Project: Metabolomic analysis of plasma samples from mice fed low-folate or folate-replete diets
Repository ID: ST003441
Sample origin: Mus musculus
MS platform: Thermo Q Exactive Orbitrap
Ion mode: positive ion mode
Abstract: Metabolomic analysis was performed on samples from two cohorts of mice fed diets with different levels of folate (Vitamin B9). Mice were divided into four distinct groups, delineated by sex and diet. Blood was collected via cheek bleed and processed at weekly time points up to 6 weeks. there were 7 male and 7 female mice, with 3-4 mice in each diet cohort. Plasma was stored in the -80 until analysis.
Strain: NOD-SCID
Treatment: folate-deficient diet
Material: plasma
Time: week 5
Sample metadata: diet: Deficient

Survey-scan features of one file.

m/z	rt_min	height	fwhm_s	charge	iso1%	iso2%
85.028	5.95	2.3e6	16	1	5	-
835.744	5.95	1.5e6	20	-	-	-
204.123	5.96	2.7e8	17	1	10	1
130.050	5.96	3.2e6	6	1	8	-
133.106	5.96	2.1e6	5	-	-	-
86.096	5.98	1.9e7	9	-	-	-
117.091	5.98	3.4e6	61	-	-	-
145.050	6.00	2.1e6	16	-	-	-
132.102	6.02	5.7e7	12	-	-	-
124.087	6.02	3.1e6	28	-	-	-
116.071	6.02	1.7e6	16	-	-	-
835.074	6.02	1.5e6	24	3	126	-
162.076	6.04	1.7e7	15	1	7	1
130.050	6.04	3.8e6	9	1	7	-
871.446	6.04	2.4e6	34	-	-	-
115.112	6.06	1.3e6	333	-	-	-
132.102	6.10	8.0e7	5	1	7	-
86.096	6.10	4.6e7	16	1	5	-
193.155	6.10	2.4e6	14	1	9	-
202.180	6.10	1.2e6	28	-	-	-
73.065	6.12	4.1e6	7	-	-	-
86.096	6.14	4.6e7	8	1	6	-
139.119	6.14	2.4e7	16	-	-	-
92.110	6.14	1.2e7	15	-	-	-
124.087	6.14	3.3e6	48	1	10	-
291.070	6.18	5.3e6	16	1	13	-
118.086	6.20	3.8e8	13	1	0	-
137.046	6.20	4.8e7	14	-	-	-
119.090	6.20	2.2e7	14	1	2	-
307.044	6.20	2.6e6	18	1	11	9
269.088	6.22	6.7e6	18	1	11	-
235.165	6.22	1.8e6	12	1	14	-
104.053	6.26	5.6e6	5	-	-	-
198.087	6.26	3.8e6	16	1	10	-
118.082	6.26	2.2e6	15	-	-	-
118.121	6.26	1.4e6	14	-	-	-
114.091	6.28	3.9e6	107	-	-	-
117.091	6.28	3.1e6	16	-	-	-
152.128	6.28	1.4e6	329	-	-	-
73.065	6.30	3.7e6	9	-	-	-
141.066	6.31	4.2e6	5	-	-	-
473.178	6.31	2.2e6	14	1	25	-
144.081	6.33	5.3e6	7	-	-	-
248.149	6.33	2.3e6	16	1	18	-
134.035	6.33	1.8e6	7	-	-	-
150.058	6.37	7.8e7	16	1	0	5
138.049	6.37	1.4e7	16	-	-	-
104.053	6.37	1.2e7	14	1	4	5
133.032	6.39	3.7e7	15	1	6	5
156.072	6.39	3.1e7	15	-	-	-
159.092	6.39	6.7e6	17	1	11	-
151.062	6.39	4.5e6	14	1	8	4
123.055	6.39	3.4e6	13	1	8	-
102.055	6.39	1.8e6	19	-	-	-
155.069	6.39	1.4e6	16	-	-	-
146.060	6.41	1.4e7	16	1	9	-
144.982	6.41	4.7e6	5	-	-	-
813.618	6.41	1.2e6	102	-	-	-
188.071	6.43	2.4e8	17	1	12	1
205.097	6.43	1.3e8	16	1	11	1
141.066	6.43	7.5e6	8	1	6	18
144.081	6.43	6.7e6	12	1	11	-
132.081	6.43	4.5e6	19	1	10	-
109.063	6.43	4.2e6	9	-	-	-
170.060	6.43	2.9e6	19	1	16	-
158.068	6.43	1.3e6	16	-	-	-
86.096	6.45	4.6e6	8	-	-	-
409.187	6.45	2.8e6	15	1	25	-
164.092	6.45	1.9e6	15	1	10	-
243.053	6.45	1.7e6	15	1	12	-
130.065	6.45	1.5e6	15	-	-	-
227.079	6.47	7.0e6	16	1	13	-
118.065	6.47	5.6e6	13	-	-	-
84.285	6.47	1.5e6	84	-	-	-
117.091	6.49	2.8e6	9	-	-	-
118.065	6.53	4.5e6	8	-	-	-
73.065	6.61	4.6e6	9	-	-	-
231.170	6.65	1.6e6	20	1	17	-
144.982	6.68	6.0e6	58	1	6	-
233.915	6.68	1.4e6	42	-	-	-
189.087	6.68	1.2e6	14	1	12	-
244.093	6.70	2.0e6	13	1	11	-
112.051	6.72	3.9e6	15	1	5	-
138.055	6.72	1.2e6	13	-	-	-
117.091	6.74	3.1e6	27	-	-	-
171.113	6.82	4.1e6	115	-	-	-
616.176	6.82	3.5e6	59	-	-	-
305.134	6.82	3.1e6	15	1	11	-
118.123	6.82	1.9e6	16	1	8	-
146.980	6.84	2.5e6	166	-	-	-
139.050	6.86	1.1e8	14	1	7	-
121.040	6.86	3.8e6	14	1	7	-
73.065	6.90	4.5e6	19	-	-	-
617.179	6.92	1.4e6	59	1	26	-
267.059	6.94	1.2e6	15	1	13	-
148.097	6.98	2.9e6	13	1	8	-
104.071	7.00	1.4e7	12	1	4	-
130.086	7.00	9.0e6	6	-	-	-
157.061	7.02	2.5e6	13	1	8	-
130.086	7.08	1.3e7	5	1	7	-
870.990	7.10	1.5e6	7	-	-	-
870.560	7.10	1.5e6	19	1	16	-
119.090	7.12	4.6e6	6	-	-	-
73.065	7.12	4.6e6	12	-	-	-
124.087	7.12	4.5e6	7	-	-	-
77.091	7.12	3.9e6	5	-	-	-
117.091	7.12	3.0e6	7	-	-	-
870.846	7.12	1.6e6	36	-	-	-
870.703	7.12	1.5e6	35	-	-	-
72.081	7.13	2.5e7	8	-	-	-
240.109	7.13	1.6e6	15	-	-	-
261.144	7.15	4.4e6	19	1	13	-
295.129	7.15	1.8e6	16	1	14	-
72.081	7.17	3.5e7	7	1	5	-
124.087	7.17	5.3e6	14	-	-	-
118.086	7.21	1.3e8	14	1	0	-
170.092	7.21	2.3e7	13	1	8	1
119.090	7.21	6.8e6	11	1	3	-
77.091	7.21	6.1e6	11	-	-	-
927.462	7.21	1.5e6	8	-	-	-
72.081	7.23	3.6e7	9	1	5	-
124.100	7.23	1.2e7	12	-	-	-
872.992	7.33	1.7e6	32	-	-	-
873.278	7.35	1.9e6	33	-	-	-
152.057	7.35	1.5e6	13	-	-	-
116.071	7.37	1.9e8	5	1	7	-
158.154	7.37	4.0e6	6	-	-	-
927.240	7.39	1.3e6	27	-	-	-
873.423	7.43	2.1e6	46	-	-	-
116.071	7.49	3.5e8	12	1	6	-
122.084	7.49	6.6e7	14	-	-	-
70.065	7.49	9.4e6	14	1	7	-
75.076	7.49	5.3e6	11	-	-	-
731.239	7.49	1.9e6	13	1	38	-
121.081	7.51	2.4e6	13	-	-	-
117.068	7.51	1.4e6	13	-	-	-
116.066	7.53	2.4e6	12	-	-	-
968.251	7.53	2.0e6	13	-	-	-
873.135	7.55	2.1e6	35	-	-	-
158.154	7.57	1.2e7	12	1	10	-
165.055	7.59	7.6e6	5	-	-	-
144.982	7.59	5.1e6	33	-	-	-
73.065	7.59	4.8e6	207	-	-	-
114.091	7.59	3.1e6	196	-	-	-
147.044	7.59	2.6e6	5	-	-	-
189.123	7.61	4.0e6	13	1	9	-
119.049	7.63	4.7e6	5	-	-	-
968.695	7.63	3.8e6	32	-	-	-
968.473	7.65	4.2e6	28	-	-	-
968.807	7.65	3.2e6	31	-	-	-
124.087	7.65	2.0e6	190	-	-	-
191.105	7.68	1.5e6	15	-	-	-
182.081	7.70	7.1e7	14	1	10	-
136.076	7.70	3.5e7	14	1	9	-
165.055	7.70	2.9e7	14	1	9	-
119.049	7.70	6.2e6	11	1	9	-
156.074	7.70	1.8e6	14	-	-	-
192.108	7.72	2.3e7	13	-	-	-
123.044	7.72	1.2e7	14	1	8	-
170.093	7.72	1.2e7	18	1	7	-
145.100	7.72	9.3e6	14	-	-	-
174.085	7.72	8.1e6	13	-	-	-
147.044	7.72	6.6e6	13	1	9	-
130.068	7.72	3.5e6	13	-	-	-
229.155	7.72	2.4e6	13	1	13	-
127.076	7.72	2.2e6	13	-	-	-
970.698	7.72	1.8e6	19	-	-	-
968.584	7.74	4.2e6	32	-	-	-
968.918	7.74	3.0e6	20	-	-	-
970.365	7.74	2.4e6	26	-	-	-
970.254	7.76	1.8e6	33	3	123	-
146.081	7.76	1.2e6	13	-	-	-
968.362	7.80	2.8e6	32	-	-	-
970.476	7.82	2.7e6	22	-	-	-
162.104	7.88	1.9e6	11	-	-	-
969.029	7.88	1.8e6	27	1	34	-
970.810	7.88	1.4e6	25	-	-	-
162.112	7.94	4.2e8	12	1	8	1
676.220	7.94	1.6e6	7	-	-	-
160.133	7.96	4.8e7	13	1	8	1
826.156	7.96	1.5e6	13	-	-	-
144.982	7.98	5.3e6	32	-	-	-
162.118	7.98	1.8e6	13	-	-	-
250.051	7.98	1.5e6	133	-	-	-
163.110	7.98	1.5e6	11	-	-	-
708.182	7.98	1.3e6	14	-	-	-
146.118	8.00	6.7e6	12	1	9	-
874.930	8.00	1.4e6	9	-	-	-
743.642	8.02	1.3e6	19	-	-	-
743.790	8.02	1.2e6	12	-	-	-
279.101	8.06	4.6e6	11	1	11	-
244.129	8.08	2.0e6	25	-	-	-
708.325	8.12	1.2e6	19	-	-	-
203.139	8.14	2.5e6	13	1	11	-
175.108	8.18	5.2e6	14	1	6	-
743.741	8.18	1.3e6	17	-	-	-
104.071	8.20	2.4e6	15	-	-	-
166.053	8.27	1.4e7	11	1	6	5
188.035	8.27	2.8e6	11	-	-	-
149.027	8.31	2.3e6	11	-	-	-
106.086	8.37	4.3e7	8	1	4	-
247.129	8.37	3.9e6	12	1	11	-
234.077	8.39	7.0e6	58	1	8	-
88.076	8.39	3.6e6	16	-	-	-
203.053	8.55	4.8e6	16	-	-	-
241.130	8.55	2.7e6	9	1	13	-
174.087	8.59	2.4e6	13	1	9	-
200.103	8.61	8.4e6	9	1	8	-
302.071	8.68	1.2e7	12	1	6	3
301.074	8.70	3.0e6	12	-	-	-
386.146	8.76	6.7e6	10	1	13	4
385.150	8.76	1.8e6	8	-	-	-
338.050	8.76	1.7e6	8	-	-	-
713.065	8.76	1.7e6	10	-	-	-
711.068	8.76	1.5e6	8	-	-	-
446.053	8.76	1.3e6	9	-	-	-
715.063	8.76	1.3e6	9	-	-	-
444.056	8.76	1.2e6	9	-	-	-
340.047	8.76	1.2e6	9	-	-	-
198.097	8.78	9.7e6	7	1	6	-
282.118	8.78	6.8e6	8	1	12	-
180.087	8.78	4.1e6	7	-	-	-
252.108	8.78	3.7e6	8	1	12	-
85.028	8.78	1.8e6	7	-	-	-
145.050	8.78	1.5e6	7	-	-	-
162.076	8.78	1.4e6	8	-	-	-
191.103	8.78	1.3e6	12	-	-	-
163.060	8.78	1.3e6	5	-	-	-
212.095	8.80	1.4e8	22	1	8	4
120.066	8.82	8.5e7	9	1	4	1
203.053	8.82	3.3e7	5	1	6	-
74.060	8.82	1.4e7	8	1	4	-
307.026	8.82	4.3e6	6	-	-	-
244.079	8.82	2.4e6	6	-	-	-
78.067	8.82	1.8e6	9	-	-	-
102.055	8.84	2.1e7	9	1	4	-
125.076	8.84	8.4e6	10	-	-	-
184.073	8.84	2.5e6	28	-	-	-
107.065	8.84	2.1e6	9	-	-	-
488.178	8.84	2.0e6	8	-	-	-
407.075	8.84	1.7e6	8	-	-	-
336.087	8.88	3.6e6	12	-	-	-
446.159	8.88	2.1e6	15	-	-	-
362.083	8.88	1.6e6	14	-	-	-
156.077	8.90	2.0e8	22	1	0	-
110.071	8.90	2.8e7	22	1	7	-
118.079	8.90	1.8e7	22	-	-	-
157.080	8.90	1.3e7	22	1	7	-
178.059	8.90	3.6e6	12	-	-	-
157.074	8.90	2.2e6	21	-	-	-
164.091	8.90	1.6e6	23	-	-	-
258.124	8.91	1.7e6	17	-	-	-
789.360	8.91	1.3e6	9	-	-	-
114.066	8.93	3.7e6	12	-	-	-
164.085	8.93	3.5e6	22	-	-	-
132.118	8.93	1.9e6	13	-	-	-
716.376	8.93	1.4e6	7	-	-	-
125.000	8.93	1.4e6	16	-	-	-
156.070	8.93	1.3e6	10	-	-	-
187.070	8.93	1.2e6	14	-	-	-
258.110	8.95	2.8e8	15	1	9	1
165.088	8.95	7.9e7	22	-	-	-
280.092	8.95	1.1e7	12	1	12	-
104.107	8.95	2.1e6	15	-	-	-
296.066	8.95	1.5e6	9	-	-	-
389.179	8.95	1.2e6	8	-	-	-
132.077	8.97	8.4e8	12	1	0	-
133.080	8.97	4.0e7	8	1	2	-
133.074	8.97	9.0e6	13	1	6	-
343.164	8.97	2.2e6	14	-	-	-
263.146	8.97	2.1e6	8	-	-	-
132.081	9.01	4.6e6	12	-	-	-
132.086	9.01	1.3e6	8	-	-	-
441.163	9.03	6.1e6	13	1	19	-
90.055	9.05	4.1e7	12	1	3	-
787.762	9.05	1.5e6	20	-	-	-
318.129	9.05	1.4e6	14	-	-	-
132.066	9.07	1.8e7	10	1	6	-
94.062	9.07	3.0e6	10	-	-	-
129.066	9.07	2.7e6	10	-	-	-
407.075	9.09	2.2e6	13	-	-	-
458.167	9.09	1.9e6	10	-	-	-
217.129	9.11	1.4e6	12	-	-	-
230.096	9.13	2.6e6	10	-	-	-
281.030	9.13	2.0e6	13	-	-	-
203.053	9.15	4.7e7	9	1	7	1
390.105	9.15	3.9e6	13	-	-	-
391.101	9.16	1.5e7	13	1	15	-
234.077	9.16	9.5e6	15	1	8	5
307.026	9.16	6.0e6	9	1	6	-
386.146	9.16	4.7e6	9	1	15	-
244.079	9.16	3.4e6	9	-	-	-
616.175	9.16	2.7e6	17	1	41	-
306.030	9.16	1.5e6	9	-	-	-
304.150	9.18	5.5e6	9	1	15	-
309.129	9.20	6.4e6	10	1	12	-
250.051	9.22	1.5e6	21	-	-	-
189.123	9.24	2.8e6	10	-	-	-
331.111	9.24	1.7e6	8	-	-	-
130.045	9.24	1.3e6	5	-	-	-
146.093	9.26	3.2e6	10	-	-	-
169.058	9.28	1.7e7	10	1	5	-
229.118	9.28	2.4e6	13	-	-	-
152.032	9.28	1.9e6	10	-	-	-
185.032	9.28	1.3e6	8	-	-	-
147.076	9.30	2.5e8	7	-	-	-
151.048	9.30	3.3e6	10	-	-	-
130.055	9.30	2.4e6	15	-	-	-
750.247	9.30	1.3e6	5	-	-	-
750.536	9.30	1.2e6	20	-	-	-
191.040	9.30	1.2e6	7	-	-	-
101.071	9.34	8.2e6	9	1	5	-
130.050	9.36	3.1e8	15	1	0	1
84.044	9.36	2.4e7	15	1	5	-
131.053	9.36	1.8e7	15	1	2	-
148.080	9.36	1.5e7	15	1	13	-
171.076	9.36	5.1e6	15	1	8	-
148.074	9.36	2.0e6	14	-	-	-
147.083	9.36	1.9e6	13	-	-	-
311.124	9.36	1.5e6	13	-	-	-
190.119	9.38	1.9e6	10	-	-	-
147.071	9.38	1.9e6	14	-	-	-
147.081	9.38	1.5e6	13	-	-	-
135.102	9.40	4.1e7	171	-	-	-
117.091	9.40	3.6e6	228	-	-	-
130.045	9.40	2.3e6	12	-	-	-
130.046	9.40	1.8e6	6	-	-	-
126.022	9.47	3.7e7	10	1	2	5
133.061	9.51	6.1e6	12	1	4	-
176.103	9.51	2.0e6	10	-	-	-
165.088	9.57	7.1e6	20	-	-	-
155.043	9.59	1.3e6	13	-	-	-
144.982	9.61	5.0e6	104	-	-	-
146.980	9.63	2.2e6	103	-	-	-
227.114	9.65	1.6e6	12	-	-	-
219.098	9.73	6.8e6	11	1	8	-
234.077	9.75	5.7e6	20	1	8	5
204.134	9.75	1.6e6	21	-	-	-
245.161	9.75	1.3e6	26	-	-	-
76.039	9.77	1.3e6	11	-	-	-
159.076	9.79	8.0e6	4	-	-	-
250.051	9.79	1.5e6	19	-	-	-
175.071	9.79	1.4e6	11	-	-	-
106.050	9.81	1.1e7	11	1	3	-
118.061	9.81	8.2e6	11	1	3	-
288.075	9.81	1.5e6	11	-	-	-
88.039	9.81	1.3e6	11	-	-	-
110.057	9.82	2.2e6	11	-	-	-
154.074	9.84	6.3e6	5	-	-	-
154.074	9.92	8.9e6	8	-	-	-
148.061	9.92	8.3e6	12	1	6	-
136.064	9.92	3.3e6	12	-	-	-
159.076	9.94	1.4e8	13	1	7	1
176.103	9.94	1.2e8	13	1	7	1
113.071	9.94	7.0e6	13	1	6	-
214.059	9.94	3.2e6	15	1	8	9
70.065	9.94	1.6e6	13	-	-	-
114.055	9.94	1.4e6	13	-	-	-
177.100	9.94	1.3e6	13	-	-	-
198.085	9.96	3.1e7	13	1	7	-
116.071	9.96	2.5e6	16	-	-	-
115.087	9.96	2.1e6	13	-	-	-
373.180	9.96	1.8e6	8	1	19	-
141.066	9.96	1.2e6	13	-	-	-
184.073	9.98	6.4e6	22	1	5	-
249.108	9.98	1.8e6	12	-	-	-
162.076	10.10	1.0e7	11	1	6	-
144.066	10.10	5.4e6	11	1	7	-
139.055	10.12	2.9e6	9	-	-	-
104.107	10.20	2.1e7	5	-	-	-
286.151	10.28	2.8e6	12	1	12	-
104.107	10.31	6.1e7	12	1	5	-
276.119	10.31	2.4e7	11	1	11	1
298.101	10.31	3.5e6	11	1	11	-
192.033	10.35	1.4e6	13	-	-	-
212.043	10.35	1.4e6	9	-	-	-
205.082	10.37	4.2e6	11	1	7	-
305.145	10.39	3.9e6	11	1	10	-
262.140	10.61	2.0e6	12	-	-	-
235.092	10.63	3.3e6	9	1	10	-
241.031	10.65	3.2e6	14	-	-	-
245.038	10.67	1.3e6	14	-	-	-
276.155	10.73	5.6e6	8	1	11	-
262.103	10.77	1.3e6	9	-	-	-
337.171	11.18	3.0e6	13	1	16	-
309.165	11.22	1.8e6	12	-	-	-
254.161	11.37	1.5e6	26	-	-	-
203.150	11.47	6.2e6	17	1	8	-
427.095	11.57	4.6e6	11	1	16	8
430.099	11.57	1.4e6	11	-	-	-
370.073	11.65	1.8e6	12	1	10	-
304.161	11.67	6.4e6	11	1	11	-
276.155	11.69	6.0e6	11	1	12	-
135.102	11.85	2.8e7	9	-	-	-
234.077	12.00	1.8e6	66	-	-	-
135.102	12.02	3.1e7	8	-	-	-
147.113	12.04	1.5e6	17	-	-	-
189.160	12.22	2.4e6	15	1	9	-
215.016	12.51	5.6e6	9	1	7	-
160.076	12.51	1.5e6	51	1	12	-
